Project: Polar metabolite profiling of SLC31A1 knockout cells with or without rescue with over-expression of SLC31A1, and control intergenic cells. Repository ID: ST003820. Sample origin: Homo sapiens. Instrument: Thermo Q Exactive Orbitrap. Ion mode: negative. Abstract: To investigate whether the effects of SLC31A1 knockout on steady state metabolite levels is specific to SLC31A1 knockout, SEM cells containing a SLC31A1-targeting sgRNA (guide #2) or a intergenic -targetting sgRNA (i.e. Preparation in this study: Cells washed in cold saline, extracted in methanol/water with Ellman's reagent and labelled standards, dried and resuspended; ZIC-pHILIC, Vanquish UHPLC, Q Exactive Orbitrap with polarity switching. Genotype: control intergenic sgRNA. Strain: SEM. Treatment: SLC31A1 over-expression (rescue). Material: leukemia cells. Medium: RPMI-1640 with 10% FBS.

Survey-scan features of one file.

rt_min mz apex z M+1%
15.19 510.886 5.1e5 1 25
15.24 347.026 7.1e5 - -
15.27 94.993 5.1e5 - -
15.29 153.997 4.0e6 - -
15.29 238.892 2.8e6 - -
15.29 131.082 2.1e6 1 6
15.29 232.924 9.8e5 - -
15.35 115.004 5.0e5 - -
15.37 411.998 6.3e5 - -
15.37 94.993 5.3e5 - -
15.40 444.948 4.7e6 1 18
15.40 76.970 2.8e6 - -
15.40 183.112 2.2e6 - -
15.40 80.965 1.2e6 - -
15.40 174.107 8.0e5 - -
15.48 275.004 6.9e5 - -
15.51 138.988 4.9e5 - -
15.54 95.980 2.0e6 - -
15.54 351.003 6.3e5 1 12
15.56 105.019 5.5e5 - -
15.59 257.981 9.6e5 1 11
15.64 278.999 1.8e6 1 12
15.64 250.947 5.3e5 - -
15.67 128.035 2.7e6 - -
15.70 105.019 5.6e5 - -
15.73 80.965 1.1e6 - -
15.75 95.980 1.9e6 - -
15.78 94.983 6.2e5 - -
15.78 94.993 5.1e5 - -
15.81 790.938 2.1e6 1 35
15.81 245.971 1.1e6 1 8
15.81 494.891 5.2e5 1 28
15.86 128.035 2.6e6 - -
15.86 105.019 6.1e5 - -
15.92 214.983 2.2e6 1 8
15.97 231.974 1.6e6 - -
16.05 127.004 6.4e5 - -
16.05 201.004 6.0e5 - -
16.05 105.019 5.6e5 - -
16.08 135.945 1.4e6 - -
